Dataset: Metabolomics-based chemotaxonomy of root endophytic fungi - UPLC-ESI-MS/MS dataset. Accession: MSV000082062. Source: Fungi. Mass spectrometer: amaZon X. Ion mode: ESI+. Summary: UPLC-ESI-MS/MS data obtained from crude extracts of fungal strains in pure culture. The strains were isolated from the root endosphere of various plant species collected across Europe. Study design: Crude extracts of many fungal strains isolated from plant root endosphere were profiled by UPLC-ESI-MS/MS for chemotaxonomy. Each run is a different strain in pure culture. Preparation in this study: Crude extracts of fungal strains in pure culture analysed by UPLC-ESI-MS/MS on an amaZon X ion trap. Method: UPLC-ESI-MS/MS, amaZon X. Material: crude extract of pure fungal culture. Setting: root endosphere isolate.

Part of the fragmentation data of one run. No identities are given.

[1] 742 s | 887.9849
455.220:999 383.171:593 773.344:321 641.238:199 456.207:188 755.318:134 774.356:123 384.190:120 527.183:119 869.379:101 775.439:74 870.484:72 642.216:57 425.269:57 756.334:44 269.131:43

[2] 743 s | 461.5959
452.150:999 451.168:702 453.118:532 395.119:280 451.709:238 404.122:191 316.233:173 396.128:159 338.084:130 454.113:92 397.127:82 389.147:69 315.134:61 425.147:55 339.070:46 386.101:42

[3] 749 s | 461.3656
452.147:999 451.172:859 452.657:570 453.149:437 315.197:402 451.672:360 395.134:335 333.177:263 316.190:169 404.105:158 396.155:146 450.652:132 445.206:91 425.155:90 405.139:90 334.251:86 338.105:85 397.108:79 450.187:76 453.651:74 339.113:63 402.172:59 394.174:56 305.104:54 423.205:47 172.882:44 403.133:43 389.127:41

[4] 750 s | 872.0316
757.378:999 455.200:956 625.263:703 511.236:702 739.365:652 383.213:354 758.343:326 439.235:322 853.461:270 493.210:236 469.209:223 456.186:202 740.409:195 626.297:131 425.218:125 512.273:122 759.378:106 453.200:89 379.225:85 470.227:73 494.257:67 440.229:65 854.394:49 463.339:46 384.215:43 721.337:43

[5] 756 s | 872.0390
511.234:999 757.374:784 625.284:635 739.345:594 469.232:418 853.442:297 383.211:263 758.359:254 512.238:250 740.373:228 493.196:218 626.279:214 425.235:166 854.433:117 470.297:101 397.135:85 607.299:81 453.250:79 759.309:72 455.188:68 384.231:61 379.182:58 513.302:52 643.240:50 494.240:47

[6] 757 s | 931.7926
571.247:999 529.236:980 685.294:336 817.391:313 425.245:280 572.225:273 497.212:263 643.259:249 799.360:215 530.197:189 311.151:186 455.201:170 757.363:165 397.187:121 800.350:119 686.287:109 758.414:109 818.398:105 498.222:100 426.226:88 511.218:85 539.239:80 383.180:73 644.214:61 871.461:58 415.214:58 467.235:54 456.246:53

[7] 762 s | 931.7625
529.209:999 571.254:927 425.194:429 497.206:391 685.289:377 817.392:297 569.250:288 799.368:272 643.228:253 572.261:247 383.129:223 757.367:221 455.217:180 498.240:165 530.208:164 311.141:156 815.336:154 686.273:148 869.410:137 539.239:137 511.227:120 683.332:119 911.393:116 797.299:115 397.174:109 800.355:106 818.388:100 509.187:82

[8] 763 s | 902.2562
469.199:999 773.353:967 383.208:831 787.348:446 869.377:411 645.466:349 853.327:322 841.391:316 774.362:311 788.462:287 397.251:252 601.448:239 870.449:235 641.328:232 789.305:227 883.361:225 769.300:209 881.772:195 527.222:191 541.172:180 617.519:180 470.259:150 883.750:138 885.323:138 471.120:137 655.214:130 771.360:128 398.162:128

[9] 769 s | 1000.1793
887.443:999 885.506:704 888.432:461 383.181:410 886.506:329 889.431:138 455.208:129 639.299:76 869.505:68 384.225:59 527.192:58 753.350:57 755.370:53 641.292:50 567.271:48

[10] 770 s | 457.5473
366.433:999 438.332:560 367.414:270 439.286:270 212.231:252 440.354:202 312.198:119 256.150:114 441.302:111 437.962:100 397.279:97 340.253:95 410.338:94 298.237:79 271.050:70 321.210:70 421.325:70 384.196:69 242.148:69 371.137:68 270.023:67 412.292:66 422.372:63 195.180:62 284.173:61 354.284:61 450.077:60 413.165:60

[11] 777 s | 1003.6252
643.260:999 888.417:966 889.417:648 529.232:584 383.162:478 887.463:442 871.442:307 757.412:289 886.460:219 384.214:218 569.288:213 644.281:176 890.413:154 497.348:133 455.200:127 530.214:120 758.383:106 511.218:91 885.413:90 872.518:83 397.155:60 641.316:54 527.301:54 640.333:53 570.304:49 456.266:47 568.349:45 999.534:45

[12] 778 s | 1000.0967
887.418:999 888.439:429 383.167:289 885.477:224 889.442:105 886.462:79 455.223:76 753.375:63 384.190:43

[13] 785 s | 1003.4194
569.234:999 887.453:360 888.461:319 570.201:238 383.208:209 885.434:204 886.467:198 641.265:135 497.316:107 983.518:104 889.433:100 455.286:93 869.469:85 755.372:78 643.284:68 999.561:62 456.281:55 870.431:54 384.165:51 571.241:48 527.222:47 984.578:43 567.310:43 539.247:41

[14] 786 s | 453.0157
411.199:999 309.156:988 413.235:783 325.199:595 410.257:277 431.777:268 295.148:238 433.245:202 432.716:195 432.398:151 432.106:138 311.156:130 432.936:116 435.357:109 430.977:107 450.505:107 433.911:106 451.346:104 434.297:94 412.215:94 337.184:80 281.127:75 339.142:66 450.825:65 449.898:60 297.128:56 436.113:56 323.144:48

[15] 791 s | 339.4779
321.299:999 303.298:333 255.189:107 241.228:86 213.171:77 227.149:72 269.099:72 163.154:59 177.196:52 237.137:52 283.252:45 251.193:45 209.079:44 322.233:43 205.184:41 199.098:41 185.126:41

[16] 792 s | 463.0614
355.169:999 445.222:136 452.110:134 453.189:120 356.150:118 453.680:71 454.146:44

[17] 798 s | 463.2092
452.144:999 453.142:539 355.148:455 445.237:390 339.076:164 454.107:159 396.093:158 443.188:140 338.024:139 356.232:125 395.101:119 404.168:118 425.132:90 446.166:87 305.191:84 335.141:83 405.081:71 417.316:64 279.172:61 229.088:61 336.179:53 368.007:51 377.091:51 398.094:51 445.900:50 416.197:49 355.330:48 366.429:48

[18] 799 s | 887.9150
455.165:999 383.195:550 773.335:318 456.191:266 774.336:173 641.246:170 755.323:167 869.396:165 527.156:133 775.408:88 756.314:85 384.210:84 870.402:72 529.222:67 269.133:62 642.248:53 485.166:53 643.165:50 425.153:45

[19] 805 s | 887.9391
455.199:999 383.163:639 773.332:272 755.346:211 641.265:180 456.231:168 527.202:152 384.192:140 869.439:105 642.345:83 756.375:79 269.061:73 774.323:68 870.409:68 528.142:54 529.195:51

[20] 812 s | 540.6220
531.150:999 531.655:466 532.180:466 522.188:419 483.164:213 530.669:195 475.167:190 530.119:171 519.203:164 520.649:146 484.181:141 522.641:136 521.700:135 352.077:134 449.026:127 523.154:126 510.669:125 351.073:123 532.630:120 509.088:119 511.201:108 510.169:101 473.108:100 467.027:98 463.163:95 519.670:89 521.181:88 474.132:86

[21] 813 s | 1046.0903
685.306:999 425.203:488 539.240:450 529.214:400 686.307:262 611.276:255 799.361:198 643.275:186 757.364:147 931.450:139 871.423:130 426.216:128 913.439:127 311.137:105 530.229:101 800.362:90 540.244:89 455.248:81 932.451:80 511.223:59 914.398:56 612.275:55 397.199:55 383.221:52 687.291:48 758.359:47 985.477:45 625.263:40

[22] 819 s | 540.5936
531.141:999 531.650:643 530.171:563 532.148:480 530.620:272 474.187:227 523.128:190 510.197:176 522.631:162 467.099:154 522.181:146 532.618:118 523.661:113 453.165:111 342.010:111 466.137:101 307.016:95 521.207:83 483.160:82 388.800:82 327.133:77 474.697:77 518.358:75 353.258:73 456.141:66 520.671:64 271.006:63 449.086:60

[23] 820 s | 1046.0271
611.281:999 685.289:744 529.226:450 425.191:376 539.227:352 612.248:292 686.264:209 643.257:146 799.371:143 931.462:134 311.122:113 757.339:110 871.460:103 511.229:97 581.279:96 913.504:94 540.275:93 530.229:85 426.152:83 932.467:67 758.427:59 914.494:57 872.493:55 641.258:54 800.421:53 383.178:52 613.310:51 1025.413:41

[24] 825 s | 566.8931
387.227:999 341.318:821 387.723:696 388.228:478 342.322:282 388.771:190 359.322:136 389.351:80 386.225:62 415.210:50 507.251:50 385.772:48

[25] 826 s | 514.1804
256.262:999 512.227:515 422.456:360 257.259:200 300.278:179 282.342:98 495.207:87 494.353:84 283.334:71 497.010:70 301.153:66 423.394:64 240.182:51 297.143:47 496.359:42 449.866:41 494.585:40

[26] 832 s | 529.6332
284.084:999 481.806:898 341.303:865 305.001:827 484.228:817 455.774:816 513.180:813 376.178:806 261.115:789 289.022:781 296.178:686 162.991:686 511.377:674 334.990:626 519.805:579 510.276:573 381.053:565 199.084:547 254.053:521 483.422:500 212.958:485 485.488:457 321.084:436 513.897:435 305.252:433 519.398:417 367.085:415 448.022:415

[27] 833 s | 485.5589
255.112:999 466.291:620 467.389:505 329.149:348 331.272:239 410.993:219 465.211:215 345.088:199 256.014:197 465.991:184 448.327:181 441.306:180 353.194:149 481.322:144 284.116:143 465.390:131 371.191:130 468.272:128 360.273:123 258.272:120 213.049:116 370.119:114 449.323:114 421.272:113 228.091:112 326.897:109 426.306:108 413.428:108

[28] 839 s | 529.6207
271.333:999 270.316:659 512.331:365 272.299:280 510.296:270 483.241:250 509.431:214 485.309:187 511.173:184 408.005:175 484.153:145 300.213:120 407.222:110 510.600:110 345.773:103 349.074:102 283.247:94 292.125:92 301.315:82 371.222:82 353.278:74 512.016:73 473.146:71 403.144:69 492.527:69 495.337:67 285.251:67 365.168:66

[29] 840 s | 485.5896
255.072:999 466.459:962 286.239:827 373.206:796 313.257:623 443.262:618 469.337:604 407.328:559 478.303:500 316.357:464 429.289:451 256.084:435 305.108:403 466.189:403 359.189:401 449.485:394 423.262:383 454.232:376 287.018:374 463.323:373 439.290:368 460.870:358 441.228:358 439.052:348 399.098:342 405.255:326 475.271:308 345.216:301

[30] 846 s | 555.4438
511.232:999 536.450:821 538.373:756 283.252:743 387.206:652 298.265:546 467.143:536 546.121:405 546.313:388 538.763:361 371.205:293 533.294:291 520.725:288 407.904:281 521.751:281 537.467:277 235.073:273 537.210:262 303.106:257 468.772:254 508.092:228 520.116:224 473.678:222 340.928:219 269.187:218 300.297:215 285.083:201 277.303:201

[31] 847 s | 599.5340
580.402:999 581.410:752 555.211:342 580.619:264 582.480:241 273.113:201 541.201:200 537.380:195 371.166:192 582.237:139 363.122:138 588.214:137 563.385:129 471.308:125 579.176:125 543.505:124 402.214:119 361.119:119 584.365:110 564.454:108 275.121:107 449.227:102 433.273:100 589.653:97 330.242:95 556.076:88 511.094:88 457.258:88

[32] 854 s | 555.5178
538.507:999 300.264:629 298.224:421 511.202:409 520.459:305 536.445:219 538.175:195 283.326:167 282.231:149 539.410:136 280.339:122 521.488:119 495.213:103 537.306:100 467.203:99 536.166:98 520.758:97 477.439:90 310.112:85 268.167:85 372.271:83 239.021:81 442.184:81 365.240:77 449.277:77 371.226:75 476.210:71 361.120:71

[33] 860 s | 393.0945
148.984:999 279.039:935 166.978:403 281.118:321 149.979:129 261.005:119 279.870:81 169.062:55 335.397:54 259.958:53 180.022:52

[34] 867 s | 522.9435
298.356:999 270.309:919 299.354:172 268.277:58 296.209:47 505.331:44 372.678:43

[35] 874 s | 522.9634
298.371:999 270.271:836 271.212:142 504.412:111 505.291:111 503.235:91 377.306:82 296.218:72 481.998:71 336.678:70 421.194:69 268.244:66 521.254:60 477.375:59 435.178:57 380.246:53 318.272:50 262.022:49 463.338:48 337.211:48 474.313:47 321.241:46 437.206:46 310.272:45 478.209:45 251.022:45 514.741:44 406.202:44

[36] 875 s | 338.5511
321.295:999 303.305:919 322.352:115 135.169:113 304.274:112 177.087:90 107.134:85 139.126:84 121.163:73 149.025:67 198.137:65 226.132:62 191.195:59 238.956:58 247.129:57 282.293:57 268.281:53 233.156:50 195.143:49 167.094:48 212.183:47 240.148:46 198.933:45 221.127:42 109.055:41

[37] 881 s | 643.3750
599.268:999 641.480:963 559.351:448 585.318:384 527.342:381 471.240:332 625.233:331 627.471:328 463.272:322 591.428:277 605.306:275 634.210:251 393.325:249 473.203:229 545.280:214 557.244:208 405.204:203 537.251:200 555.325:200 587.519:192 305.234:189 467.056:175 602.314:174 451.192:172 449.296:170 581.298:167 511.304:166 581.091:166

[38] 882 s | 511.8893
327.144:999 494.443:889 467.207:857 215.043:809 468.203:728 283.093:719 493.260:686 495.176:670 255.122:602 477.340:542 465.231:513 282.067:499 453.351:491 283.323:467 303.161:457 317.178:451 495.419:447 256.311:430 434.335:420 306.170:408 362.241:403 405.088:394 177.002:385 396.284:378 226.811:360 399.331:349 424.126:345 466.964:343

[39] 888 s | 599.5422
432.197:999 555.282:724 556.230:325 583.586:321 449.236:264 511.357:255 582.477:245 580.330:240 433.188:222 597.319:217 581.208:213 416.139:206 406.185:200 475.239:193 331.212:187 493.226:172 515.139:171 537.345:168 425.178:155 349.233:155 515.283:154 381.114:144 471.147:144 484.277:134 581.519:133 264.923:131 423.134:131 591.241:131

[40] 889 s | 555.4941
511.211:999 550.688:631 537.435:470 536.375:354 347.140:343 408.032:334 467.093:307 327.167:294 551.630:290 539.458:281 371.182:255 449.157:215 298.363:205 553.352:189 300.357:177 512.266:162 527.062:160 537.604:151 330.954:148 355.265:145 439.312:144 351.924:135 405.076:130 536.629:127 510.183:126 538.543:121 469.323:119 439.465:117

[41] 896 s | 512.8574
511.204:999 255.129:184 256.052:103 371.230:46 440.428:45 494.744:43

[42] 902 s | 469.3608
467.219:999 172.100:270 270.241:133 285.927:78 355.071:56 339.135:44

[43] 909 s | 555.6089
511.250:999 521.335:667 408.011:576 537.433:484 424.959:417 536.388:401 539.330:365 512.182:338 371.128:335 537.182:331 328.067:322 453.210:275 495.276:274 215.022:258 299.117:258 477.429:257 405.889:247 519.414:239 411.334:226 423.126:226 510.385:224 497.334:221 450.281:219 493.180:208 259.064:207 238.962:189 300.288:180 199.147:179

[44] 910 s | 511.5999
467.232:999 495.171:595 327.153:529 495.364:528 507.308:516 283.154:450 468.214:429 471.227:399 449.404:308 493.347:287 466.277:273 509.333:271 492.395:244 465.286:230 256.221:224 469.257:208 424.234:200 259.125:198 411.240:195 255.083:192 365.290:184 342.241:178 453.288:174 405.101:174 289.058:174 477.413:170 284.129:167 508.324:165

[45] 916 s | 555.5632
511.236:999 408.027:432 467.166:336 537.141:334 327.017:304 535.432:224 539.195:222 371.116:213 235.029:184 495.216:166 536.531:161 537.348:154 535.168:154 453.037:148 429.334:144 424.101:129 537.666:129 512.199:128 243.036:128 553.349:128 507.351:123 495.511:122 479.053:122 408.972:119 298.200:116 455.509:116 492.366:116 405.187:116

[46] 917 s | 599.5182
555.218:999 314.166:803 595.348:639 597.492:413 313.115:326 595.569:299 556.255:292 405.163:254 511.267:248 315.135:239 581.395:225 449.255:211 392.067:170 323.750:143 483.244:139 467.314:137 579.414:134 460.241:130 583.400:125 588.710:125 295.304:123 167.053:123 335.809:121 468.252:118 512.118:114 485.342:111 538.258:109 553.412:104

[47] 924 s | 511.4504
467.191:999 283.161:483 491.356:473 464.234:398 493.197:381 303.081:370 509.328:327 301.199:316 492.515:309 495.210:296 494.473:225 397.206:223 327.155:220 343.125:213 501.960:213 465.342:210 477.140:208 405.072:204 495.511:204 476.102:187 471.238:176 261.022:171 500.334:165 371.197:163 328.773:161 466.500:159 423.171:158 273.031:147

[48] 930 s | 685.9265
599.195:999 515.331:726 409.116:563 668.335:354 600.246:353 511.117:296 623.272:282 331.147:253 354.397:245 356.960:191 287.052:167 576.365:166 629.368:153 599.404:141 600.471:140 467.397:135 633.366:133 429.071:128 644.303:122 430.991:117 643.305:96 511.498:83 493.177:73 684.302:61 616.580:46 581.302:45 423.299:42 683.297:40

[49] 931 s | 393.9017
268.155:999 269.143:397 267.165:195 335.281:133 199.125:81 251.163:76 323.221:59 270.163:58 309.173:55 211.196:53 375.237:46

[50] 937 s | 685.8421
599.196:999 623.522:573 625.303:440 315.101:438 597.222:363 537.459:357 683.403:348 445.275:337 511.085:313 667.491:284 630.148:265 515.374:246 401.272:178 683.592:164 477.053:157 627.678:137 586.398:121 553.084:108 600.334:96 553.493:93 433.271:66 638.299:55 463.209:43

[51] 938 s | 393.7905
268.118:999 269.156:346 267.104:139 335.274:111 375.291:87 211.136:77 251.153:61 309.134:55 199.050:55 323.246:46 209.132:44 336.226:44 283.124:44 270.155:43 291.206:43 215.178:41
